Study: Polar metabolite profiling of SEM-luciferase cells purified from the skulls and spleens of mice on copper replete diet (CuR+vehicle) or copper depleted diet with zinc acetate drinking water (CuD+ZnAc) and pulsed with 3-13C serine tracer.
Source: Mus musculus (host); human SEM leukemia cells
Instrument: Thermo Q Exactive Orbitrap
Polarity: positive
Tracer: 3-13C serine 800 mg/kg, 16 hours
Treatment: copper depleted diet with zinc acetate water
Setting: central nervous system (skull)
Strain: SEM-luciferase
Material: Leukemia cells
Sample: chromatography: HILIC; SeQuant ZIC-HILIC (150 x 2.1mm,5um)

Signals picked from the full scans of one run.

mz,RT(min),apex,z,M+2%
112.086,2.32,6.1e6,-,-
239.144,2.32,5.7e6,1,-
98.071,2.32,2.7e6,-,-
97.076,2.32,2.2e6,-,-
101.070,2.32,2.1e6,-,-
140.081,2.32,1.9e6,-,-
256.169,2.32,1.5e6,-,-
284.197,2.32,1.2e6,-,-
126.102,2.32,9.8e5,-,-
115.086,2.32,9.4e5,-,-
192.159,2.34,1.1e7,1,-
122.071,2.34,1.9e6,-,-
137.082,2.34,1.9e6,-,-
151.097,2.34,1.5e6,-,-
179.092,2.34,1.1e6,-,-
193.107,2.34,1.1e6,-,-
163.097,2.34,1.1e6,-,-
168.112,2.34,9.9e5,-,-
165.113,2.34,9.2e5,-,-
138.102,2.34,8.3e5,-,-
220.116,2.34,8.2e5,-,-
207.122,2.34,8.0e5,-,-
152.081,2.34,7.9e5,-,-
240.176,2.38,2.2e6,1,-
195.122,2.40,1.1e7,1,-
112.086,2.44,6.4e6,-,-
73.076,2.44,5.6e6,-,-
98.071,2.44,3.1e6,-,-
114.091,2.44,2.8e6,1,-
140.081,2.44,2.6e6,-,-
137.082,2.44,2.6e6,-,-
85.076,2.44,2.1e6,-,-
154.097,2.44,1.9e6,-,-
122.071,2.44,1.9e6,-,-
97.076,2.44,1.9e6,-,-
136.086,2.44,1.5e6,-,-
87.091,2.44,1.1e6,-,-
166.097,2.44,1.1e6,-,-
149.081,2.44,1.0e6,-,-
165.113,2.44,9.7e5,-,-
110.071,2.44,8.1e5,-,-
121.075,2.46,1.5e6,-,-
124.086,2.48,1.1e7,1,-
167.081,2.48,5.1e6,1,-
149.070,2.48,7.8e5,-,-
416.998,2.50,1.8e6,1,-
138.091,2.54,1.5e6,-,-
73.076,2.56,5.2e6,-,-
112.087,2.56,4.8e6,-,-
140.081,2.56,2.1e6,-,-
101.071,2.56,1.9e6,-,-
97.076,2.56,1.9e6,-,-
154.097,2.56,1.3e6,-,-
179.092,2.56,1.1e6,-,-
165.113,2.56,7.8e5,-,-
151.096,2.57,5.1e6,1,-
268.952,2.59,3.6e6,-,-
168.122,2.59,1.3e6,-,-
124.086,2.63,2.6e7,1,-
440.918,2.69,1.6e6,1,-
73.076,2.75,5.0e6,-,-
112.087,2.75,5.0e6,-,-
98.071,2.75,2.5e6,-,-
137.082,2.75,2.4e6,-,-
101.071,2.75,2.4e6,-,-
140.081,2.75,2.3e6,-,-
97.076,2.75,2.1e6,-,-
122.071,2.75,1.9e6,-,-
154.097,2.75,1.6e6,-,-
136.086,2.75,1.5e6,-,-
179.092,2.75,1.2e6,-,-
193.108,2.75,1.2e6,-,-
163.097,2.75,1.1e6,-,-
110.071,2.75,9.5e5,-,-
168.112,2.75,9.2e5,-,-
220.116,2.75,8.6e5,-,-
150.102,2.75,8.5e5,-,-
117.065,2.75,8.4e5,-,-
115.086,2.75,8.2e5,-,-
155.092,2.75,8.2e5,-,-
149.082,2.75,8.2e5,-,-
175.097,2.75,8.1e5,-,-
170.092,2.75,7.8e5,-,-
152.081,2.75,7.7e5,-,-
472.886,2.80,1.9e6,-,-
900.831,2.82,8.2e5,1,39
910.822,2.82,8.0e5,1,38
473.980,2.84,6.3e6,1,-
123.055,2.84,1.9e6,-,-
878.849,2.86,4.4e6,1,32
873.893,2.88,5.4e6,1,31
166.097,2.88,1.3e6,-,-
868.858,2.88,1.0e6,1,31
466.878,2.90,8.9e6,1,19
102.054,2.90,1.1e6,-,-
130.158,2.96,8.8e6,-,-
124.086,2.96,6.3e6,1,-
482.876,2.96,2.8e6,1,-
445.952,2.98,2.4e8,1,13
450.907,2.98,3.5e7,1,12
232.150,2.98,2.0e7,1,-
477.920,2.98,1.4e7,1,16
846.876,2.98,4.5e6,1,30
410.918,2.98,3.4e6,1,13
841.920,2.98,2.3e6,1,29
442.012,2.98,1.4e6,1,-
836.886,2.98,1.4e6,1,28
449.942,2.98,1.2e6,1,-
475.975,2.98,8.1e5,-,-
814.902,3.00,1.4e7,1,23
418.938,3.00,9.4e6,1,9
202.179,3.00,1.1e6,-,-
648.427,3.02,1.1e7,1,4
130.158,3.02,9.1e6,-,-
74.096,3.02,5.3e6,-,-
73.076,3.02,4.6e6,-,-
112.086,3.02,2.8e6,-,-
225.066,3.02,2.8e6,-,-
97.076,3.02,2.6e6,-,-
101.070,3.02,2.5e6,-,-
98.071,3.02,2.0e6,-,-
83.060,3.02,1.9e6,-,-
137.082,3.02,1.2e6,-,-
140.081,3.02,1.2e6,-,-
122.071,3.02,1.1e6,-,-
154.097,3.02,9.8e5,-,-
85.076,3.02,8.2e5,-,-
185.091,3.03,1.3e7,-,-
241.059,3.03,1.3e6,-,-
844.407,3.03,9.0e5,1,-
186.094,3.09,1.0e6,-,-
647.424,3.11,2.4e7,-,-
257.070,3.15,8.3e6,1,-
139.122,3.15,4.9e6,-,-
220.115,3.15,2.5e6,1,-
74.096,3.17,4.3e6,-,-
124.086,3.17,3.9e6,-,-
434.910,3.17,1.7e6,-,-
112.086,3.28,2.5e6,-,-
113.070,3.28,1.6e6,-,-
791.936,3.28,7.7e5,-,-
255.037,3.30,4.0e6,-,-
140.081,3.30,1.0e6,-,-
73.076,3.32,2.8e6,-,-
97.076,3.32,1.2e6,-,-
98.071,3.32,7.8e5,-,-
74.096,3.38,4.1e6,-,-
255.037,3.40,3.8e6,-,-
73.076,3.40,2.0e6,-,-
137.082,3.40,7.7e5,-,-
180.086,3.49,2.5e6,1,-
218.135,3.49,1.3e6,-,-
74.096,3.55,3.9e6,-,-
124.086,3.55,3.7e6,-,-
255.037,3.55,2.2e6,-,-
129.104,3.61,4.4e6,-,-
150.112,3.61,9.3e5,-,-
143.081,3.65,1.5e6,-,-
124.086,3.67,2.9e6,-,-
117.084,3.67,2.1e6,-,-
120.080,3.76,1.5e7,-,-
130.158,3.76,8.2e6,-,-
117.085,3.80,6.7e6,1,-
124.086,3.80,2.6e6,-,-
338.327,3.82,8.0e6,1,3
175.109,3.82,2.1e6,-,-
126.100,3.82,1.2e6,-,-
128.101,3.82,9.3e5,-,-
289.046,3.84,2.3e7,1,2
166.085,3.84,2.2e7,1,-
176.113,3.84,2.2e7,-,-
120.080,3.84,1.5e7,1,-
129.104,3.84,9.9e6,-,-
114.066,3.84,2.7e6,-,-
172.106,3.84,2.1e6,-,-
255.037,3.97,2.4e6,-,-
413.983,4.07,1.5e8,1,8
74.096,4.07,3.1e6,-,-
812.947,4.07,1.9e6,-,-
89.997,4.07,8.9e5,-,-
378.949,4.09,1.9e6,1,13
148.060,4.22,2.4e6,-,-
137.045,4.22,8.1e5,1,-
204.121,4.32,1.0e7,-,-
74.096,4.32,3.1e6,-,-
416.981,4.32,1.9e6,-,-
173.091,4.32,1.1e6,1,-
133.105,4.32,8.3e5,-,-
124.086,4.34,1.9e6,-,-
202.070,4.37,1.0e6,1,-
129.104,4.39,1.6e6,-,-
205.124,4.41,1.0e6,-,-
809.946,4.43,2.7e7,1,24
74.096,4.47,2.7e6,-,-
144.981,4.47,2.6e6,1,-
413.954,4.47,8.6e5,-,-
255.037,4.51,2.3e6,1,-
74.096,4.53,2.9e6,-,-
192.086,4.53,1.3e6,-,-
146.980,4.53,1.2e6,-,-
301.037,4.59,3.3e6,1,4
337.017,4.61,1.5e6,1,9
124.086,4.64,4.0e6,-,-
118.081,4.64,1.2e6,-,-
98.071,4.64,1.1e6,-,-
139.118,4.66,2.2e7,-,-
132.101,4.66,1.2e7,-,-
86.096,4.66,3.4e6,-,-
138.115,4.66,1.0e6,-,-
92.110,4.68,3.8e6,-,-
118.086,4.72,1.8e8,1,-
119.089,4.72,1.1e7,1,-
74.096,4.72,3.7e6,-,-
263.068,4.72,3.5e6,-,-
245.059,4.74,1.9e6,1,-
176.139,4.74,1.0e6,-,-
118.081,4.78,1.1e6,-,-
118.090,4.78,1.1e6,-,-
450.907,4.82,1.3e6,-,-
74.096,4.87,3.6e6,-,-
88.075,4.93,2.1e6,-,-
216.131,4.93,1.7e6,-,-
151.061,4.93,1.1e6,-,-
104.052,4.93,7.9e5,-,-
109.063,4.93,7.7e5,-,-
152.053,4.95,8.2e5,-,-
188.070,4.97,8.4e6,1,-
124.086,4.97,4.3e6,-,-
205.095,4.99,6.7e6,1,-
138.048,4.99,5.4e6,-,-
133.031,4.99,3.1e6,1,7
156.071,5.01,1.6e7,-,-
150.058,5.01,1.6e7,-,-
199.107,5.01,1.7e6,-,-
74.096,5.03,3.4e6,-,-
203.102,5.05,1.2e6,-,-
102.055,5.16,1.4e7,-,-
102.054,5.24,2.0e7,-,-
185.091,5.24,3.4e6,1,-
102.055,5.35,2.3e7,1,1
130.158,5.37,2.6e7,1,-
120.065,5.37,2.3e7,1,-
102.055,5.41,2.3e7,-,-
192.049,5.51,1.3e6,1,-
233.072,5.62,1.4e6,-,-
410.051,5.62,9.3e5,-,-
383.074,5.62,7.9e5,-,-
347.056,5.72,1.1e6,-,-
73.076,5.72,1.1e6,-,-
349.071,5.72,1.1e6,-,-
222.094,5.74,2.4e6,1,-
146.117,5.74,1.8e6,1,-
77.091,5.80,8.5e5,-,-
178.122,5.82,2.2e6,-,-
349.071,5.82,1.5e6,-,-
332.047,5.82,8.6e5,-,-
72.081,5.84,1.4e6,1,-
124.100,5.86,3.6e6,-,-
836.886,5.89,1.4e6,1,24
102.127,5.93,1.1e7,1,-
165.050,5.93,2.3e6,1,14
158.153,6.01,7.5e6,1,-
366.986,6.01,1.1e6,1,-
70.065,6.05,1.8e6,-,-
74.096,6.11,3.3e6,-,-
230.182,6.11,1.1e6,-,-
537.970,6.12,2.7e6,1,14
463.063,6.12,1.2e6,1,-
275.079,6.12,1.1e6,-,-
257.071,6.12,7.9e5,-,-
139.050,6.14,9.6e5,-,-
116.070,6.16,9.3e7,1,-
122.084,6.16,1.6e7,-,-
378.120,6.18,8.8e6,1,3
145.099,6.18,3.0e6,-,-
322.063,6.18,1.4e6,1,-
384.134,6.18,1.2e6,-,-
263.068,6.22,1.1e8,1,2
245.059,6.22,3.5e7,1,1
321.115,6.22,2.7e6,1,-
308.122,6.22,1.9e6,1,-
261.053,6.22,1.4e6,1,45
382.115,6.22,1.2e6,1,-
279.061,6.22,9.5e5,-,-
170.092,6.24,9.6e6,1,-
90.091,6.24,1.4e6,-,-
115.039,6.26,5.2e6,1,-
227.052,6.26,1.7e6,1,-
197.044,6.26,1.3e6,-,-
192.108,6.28,2.8e7,-,-
182.080,6.28,2.7e7,1,-
285.048,6.28,1.4e7,1,2
136.075,6.28,6.7e6,1,-
165.054,6.28,6.4e6,1,-
123.044,6.28,2.7e6,1,-
188.100,6.28,2.4e6,-,-
191.104,6.28,2.0e6,-,-
444.124,6.28,1.8e6,1,-
147.043,6.28,1.6e6,-,-
119.049,6.28,1.6e6,-,-
130.067,6.28,1.3e6,-,-
307.028,6.28,8.0e5,-,-
145.099,6.30,6.2e6,-,-
174.084,6.30,5.8e6,-,-
454.151,6.30,1.7e6,1,-
457.278,6.30,1.4e6,1,-
112.086,6.30,1.1e6,-,-
440.918,6.30,1.0e6,-,-
156.074,6.30,9.8e5,-,-
262.084,6.30,9.6e5,-,-
127.075,6.30,8.8e5,-,-
722.477,6.32,9.1e5,-,-
124.086,6.34,4.3e6,-,-
410.352,6.35,7.7e5,1,-
721.473,6.37,1.8e6,-,-
74.096,6.41,4.7e6,-,-
444.354,6.43,2.4e6,1,-
307.054,6.43,1.4e6,1,-
189.086,6.43,7.9e5,-,-
162.112,6.47,3.3e7,1,1
146.117,6.51,6.2e6,1,-
236.010,6.55,9.5e5,-,-
88.112,6.60,8.5e6,-,-
385.109,6.60,8.9e5,1,-
112.087,6.64,1.5e6,-,-
73.076,6.64,1.3e6,-,-
101.071,6.64,1.0e6,-,-
175.107,6.68,2.7e6,-,-
166.053,6.76,1.8e6,1,6
252.102,6.84,8.0e5,-,-
104.070,6.86,1.5e6,-,-
209.001,6.86,9.1e5,-,-
322.999,6.87,6.2e6,1,10
124.086,6.87,4.2e6,-,-
318.992,6.87,3.1e6,-,-
247.052,6.89,5.6e6,1,-
269.032,6.89,1.8e6,1,-
122.081,6.93,3.0e6,1,-
192.050,6.95,3.7e7,1,1
130.158,7.11,7.0e6,-,-
74.096,7.11,4.7e6,-,-
292.000,7.11,4.4e6,-,-
333.022,7.12,1.1e6,-,-
73.076,7.26,1.5e6,-,-
112.086,7.28,1.1e6,-,-
252.138,7.30,1.6e6,1,-
205.066,7.30,1.2e6,-,-
230.023,7.30,8.4e5,-,-
214.030,7.32,1.9e6,-,-
244.185,7.32,1.2e6,-,-
171.112,7.32,1.1e6,-,-
308.122,7.32,8.0e5,-,-
232.038,7.34,3.6e6,-,-
250.086,7.34,1.0e6,-,-
291.059,7.36,1.5e6,-,-
219.094,7.36,1.1e6,-,-
209.075,7.36,9.9e5,-,-
296.120,7.37,1.2e6,-,-
235.088,7.45,3.2e8,1,1
298.077,7.45,5.9e6,-,-
160.060,7.45,3.6e6,1,-
217.079,7.45,3.2e6,1,-
189.086,7.45,2.0e6,1,-
236.085,7.45,2.0e6,-,-
257.068,7.45,9.3e5,-,-
300.074,7.45,8.8e5,1,-
316.085,7.47,1.3e6,1,15
257.056,7.49,1.0e7,-,-
403.061,7.49,1.9e6,1,-
259.052,7.49,1.5e6,-,-
235.098,7.49,1.4e6,-,-
258.055,7.49,1.2e6,1,-
299.079,7.51,9.8e5,-,-
147.028,7.51,8.8e5,-,-
288.005,7.51,8.2e5,-,-
344.025,7.51,8.0e5,-,-
74.096,7.53,6.7e6,-,-
181.037,7.55,1.1e6,-,-
120.065,7.57,2.0e7,-,-
711.036,7.57,1.8e7,1,-
338.036,7.57,9.0e6,-,-
497.029,7.57,2.6e6,-,-
287.034,7.57,2.2e6,-,-
283.040,7.57,1.8e6,-,-
503.020,7.57,1.2e6,-,-
122.096,7.57,9.7e5,-,-
553.024,7.57,9.0e5,-,-
342.087,7.57,7.8e5,-,-
336.039,7.58,4.3e6,-,-
118.079,7.58,3.6e6,-,-
342.028,7.58,3.0e6,-,-
114.066,7.58,1.8e6,-,-
112.086,7.58,1.1e6,-,-
552.025,7.58,1.0e6,-,-
146.044,7.58,9.0e5,-,-
713.033,7.60,2.1e7,1,82
717.027,7.60,1.0e7,1,44
709.039,7.60,9.2e6,1,-
340.031,7.60,7.4e6,-,-
446.028,7.60,4.7e6,-,-
